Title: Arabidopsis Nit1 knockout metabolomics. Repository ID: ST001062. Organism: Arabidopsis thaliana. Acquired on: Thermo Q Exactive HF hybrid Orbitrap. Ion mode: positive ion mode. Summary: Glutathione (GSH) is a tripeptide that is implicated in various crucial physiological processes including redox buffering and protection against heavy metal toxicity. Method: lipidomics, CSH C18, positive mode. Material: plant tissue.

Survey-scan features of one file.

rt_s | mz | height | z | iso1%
438 | 593.277 | 1.1e6 | - | -
438 | 704.618 | 8.0e5 | - | -
438 | 978.754 | 7.4e5 | 1 | 79
438 | 594.280 | 6.8e5 | - | -
439 | 304.210 | 1.0e6 | - | -
439 | 951.516 | 3.6e5 | - | -
440 | 840.647 | 1.2e6 | 1 | 49
440 | 414.270 | 5.1e5 | - | -
440 | 214.106 | 5.5e5 | - | -
441 | 214.080 | 1.3e6 | - | -
441 | 226.952 | 3.9e5 | - | -
441 | 216.923 | 3.5e5 | - | -
441 | 898.736 | 1.5e6 | 1 | 57
442 | 413.267 | 2.0e6 | - | -
442 | 131.163 | 1.7e6 | - | -
442 | 721.597 | 1.0e6 | 1 | 44
442 | 920.717 | 9.7e5 | 1 | 57
442 | 317.115 | 3.3e5 | - | -
442 | 787.602 | 3.2e6 | 1 | 56
442 | 814.633 | 1.0e6 | 1 | 50
442 | 901.547 | 9.7e5 | 1 | 61
442 | 436.343 | 6.5e5 | - | -
442 | 229.123 | 3.4e5 | - | -
442 | 194.122 | 3.4e5 | - | -
442 | 810.678 | 6.9e5 | 1 | 66
442 | 595.651 | 4.0e5 | 1 | 47
442 | 952.661 | 3.3e5 | 1 | 70
444 | 409.383 | 1.0e6 | 1 | 44
444 | 230.141 | 3.3e5 | - | -
444 | 765.618 | 6.1e5 | - | -
444 | 214.074 | 5.4e5 | - | -
445 | 694.615 | 7.9e5 | 1 | 42
445 | 447.347 | 3.8e5 | - | -
445 | 395.368 | 3.8e5 | - | -
445 | 859.644 | 3.7e6 | 1 | 55
445 | 814.672 | 2.5e6 | 1 | 63
445 | 208.057 | 2.2e6 | - | -
445 | 859.253 | 2.1e6 | 1 | 62
445 | 208.307 | 1.8e6 | 2 | 43
445 | 208.556 | 1.5e6 | 2 | 14
445 | 883.251 | 1.4e6 | 1 | 72
445 | 208.063 | 1.4e6 | - | -
445 | 894.029 | 1.3e6 | 1 | 73
445 | 833.317 | 1.3e6 | - | -
445 | 208.313 | 1.1e6 | 2 | 40
445 | 209.081 | 9.3e5 | - | -
445 | 208.563 | 9.2e5 | - | -
445 | 519.478 | 8.1e5 | - | -
445 | 593.277 | 8.0e5 | - | -
445 | 817.218 | 7.3e5 | - | -
445 | 818.217 | 6.7e5 | 1 | 73
445 | 413.802 | 6.0e5 | - | -
445 | 423.275 | 4.7e5 | - | -
445 | 903.320 | 4.5e5 | - | -
445 | 404.778 | 4.5e5 | - | -
445 | 405.264 | 3.9e5 | - | -
445 | 871.674 | 3.0e6 | 1 | 55
445 | 871.654 | 2.6e6 | - | -
445 | 341.306 | 1.2e6 | - | -
445 | 909.528 | 9.9e5 | - | -
445 | 642.604 | 8.0e5 | - | -
445 | 870.567 | 7.1e5 | - | -
446 | 598.549 | 4.8e5 | - | -
446 | 144.175 | 5.2e5 | - | -
447 | 840.959 | 5.1e5 | - | -
447 | 903.895 | 5.0e5 | - | -
447 | 871.104 | 4.4e5 | 3 | 236
447 | 217.896 | 3.3e6 | 2 | 17
447 | 218.140 | 3.2e6 | - | -
447 | 783.649 | 3.1e6 | - | -
447 | 808.550 | 2.0e6 | 1 | 44
447 | 218.147 | 2.0e6 | - | -
447 | 597.546 | 1.3e6 | - | -
447 | 313.274 | 9.8e5 | - | -
447 | 910.532 | 5.0e5 | - | -
447 | 962.549 | 4.3e5 | - | -
448 | 613.572 | 1.7e6 | - | -
448 | 643.608 | 6.3e5 | - | -
448 | 856.550 | 5.8e5 | - | -
448 | 630.598 | 4.9e5 | - | -
448 | 872.034 | 4.7e5 | - | -
448 | 171.149 | 4.8e5 | - | -
448 | 214.033 | 4.2e5 | - | -
448 | 895.564 | 3.8e6 | 1 | 21
448 | 784.660 | 3.1e6 | 1 | 49
448 | 716.641 | 2.3e6 | 1 | 48
448 | 1000.759 | 1.6e6 | 1 | 50
448 | 573.488 | 1.2e6 | 1 | 28
448 | 951.514 | 4.8e5 | - | -
448 | 674.610 | 3.7e5 | - | -
449 | 1026.775 | 1.3e6 | 1 | 67
449 | 575.505 | 8.1e5 | - | -
450 | 870.696 | 1.6e6 | - | -
450 | 576.508 | 3.5e5 | - | -
451 | 721.597 | 3.6e6 | 1 | 44
451 | 519.478 | 3.3e6 | 1 | 37
451 | 787.601 | 2.1e6 | - | -
451 | 640.589 | 1.2e6 | 1 | 43
451 | 645.544 | 1.2e6 | 1 | 38
451 | 692.657 | 1.1e6 | - | -
451 | 541.460 | 9.4e5 | 1 | 37
451 | 789.615 | 8.6e5 | 1 | 49
451 | 590.588 | 7.2e5 | 1 | 42
451 | 1031.731 | 6.2e5 | 1 | 55
451 | 828.649 | 5.9e5 | 1 | 52
451 | 957.649 | 3.8e5 | 1 | 66
451 | 663.455 | 3.6e5 | - | -
451 | 1007.719 | 3.5e5 | 1 | 42
452 | 647.460 | 1.9e6 | 1 | 46
452 | 214.074 | 5.8e5 | - | -
452 | 620.577 | 1.6e6 | 1 | 51
452 | 693.660 | 4.5e5 | 1 | 32
453 | 714.639 | 6.6e5 | - | -
453 | 595.474 | 3.3e5 | 1 | 47
454 | 802.634 | 4.0e5 | - | -
454 | 680.599 | 1.9e6 | 1 | 46
454 | 878.707 | 1.1e6 | 1 | 50
454 | 191.071 | 9.2e5 | - | -
454 | 436.343 | 8.2e5 | 1 | 27
454 | 744.594 | 6.7e5 | 1 | 72
454 | 317.115 | 6.6e5 | 1 | 27
454 | 325.221 | 6.3e5 | - | -
454 | 685.555 | 5.0e5 | 1 | 52
454 | 769.488 | 4.5e5 | - | -
454 | 279.141 | 4.5e5 | - | -
454 | 425.378 | 4.4e5 | - | -
454 | 749.549 | 4.2e5 | 1 | 77
454 | 338.342 | 4.2e5 | - | -
454 | 411.786 | 3.9e5 | - | -
454 | 338.233 | 3.6e5 | - | -
454 | 230.141 | 3.6e5 | - | -
454 | 840.648 | 3.3e5 | - | -
455 | 856.726 | 7.8e5 | 1 | 72
455 | 1130.296 | 4.5e5 | 1 | 110
455 | 130.161 | 4.4e5 | - | -
455 | 214.146 | 3.6e5 | - | -
456 | 684.652 | 3.9e5 | 1 | 49
456 | 706.634 | 3.8e5 | 1 | 59
456 | 413.267 | 3.0e6 | 1 | 29
456 | 780.631 | 9.5e5 | 1 | 53
456 | 226.952 | 6.2e5 | - | -
456 | 785.586 | 5.5e5 | 1 | 44
456 | 323.197 | 4.7e5 | - | -
456 | 279.178 | 3.5e5 | - | -
457 | 216.923 | 5.3e5 | - | -
457 | 214.034 | 4.2e5 | - | -
457 | 214.071 | 3.5e5 | - | -
457 | 214.102 | 1.3e6 | - | -
457 | 214.106 | 5.2e5 | - | -
458 | 898.629 | 3.5e5 | - | -
458 | 847.644 | 3.1e6 | 1 | 58
458 | 876.647 | 7.0e5 | 1 | 54
458 | 671.560 | 4.8e5 | 1 | 50
459 | 675.571 | 3.7e5 | 1 | 57
460 | 854.664 | 2.3e6 | 1 | 48
460 | 236.168 | 2.0e6 | 1 | 10
460 | 670.615 | 8.6e5 | 1 | 41
460 | 425.378 | 8.5e5 | 1 | 35
460 | 653.588 | 6.7e5 | 1 | 40
460 | 666.605 | 6.0e5 | 1 | 47
460 | 587.504 | 5.6e5 | 1 | 35
460 | 635.578 | 5.6e5 | 1 | 46
460 | 407.368 | 5.1e5 | 1 | 36
460 | 413.802 | 5.0e5 | - | -
460 | 383.368 | 4.7e5 | 1 | 33
460 | 532.440 | 4.1e5 | - | -
460 | 371.241 | 3.9e5 | - | -
460 | 308.208 | 3.8e5 | - | -
460 | 826.598 | 3.7e5 | 1 | 44
460 | 822.625 | 3.5e5 | 1 | 81
460 | 842.689 | 3.2e6 | 1 | 53
460 | 872.616 | 1.3e6 | 1 | 57
460 | 899.606 | 9.5e5 | 1 | 56
460 | 558.526 | 6.5e5 | 1 | 44
460 | 716.641 | 6.5e5 | 1 | 55
460 | 740.693 | 4.0e5 | 1 | 24
460 | 909.737 | 3.9e5 | 1 | 24
460 | 934.734 | 3.5e5 | 1 | 74
461 | 851.635 | 2.5e6 | 1 | 31
461 | 773.276 | 4.6e5 | - | -
461 | 1134.293 | 3.8e5 | - | -
461 | 207.159 | 3.3e5 | - | -
462 | 751.640 | 3.1e6 | 1 | 55
462 | 151.076 | 1.3e6 | 1 | 11
462 | 214.102 | 1.2e6 | - | -
462 | 492.406 | 4.9e5 | - | -
462 | 192.414 | 4.3e5 | - | -
462 | 774.274 | 3.9e5 | - | -
462 | 550.418 | 3.8e5 | 1 | 57
463 | 131.163 | 1.7e6 | - | -
463 | 1131.297 | 1.1e6 | 1 | 92
463 | 1130.297 | 8.8e5 | - | -
463 | 766.653 | 8.1e5 | 1 | 47
463 | 192.163 | 6.9e5 | 2 | 12
463 | 772.275 | 6.0e5 | 3 | 90
463 | 192.169 | 4.5e5 | - | -
463 | 194.121 | 3.6e5 | - | -
463 | 886.736 | 1.4e6 | 1 | 65
463 | 522.562 | 7.1e5 | 1 | 43
463 | 479.393 | 4.9e5 | - | -
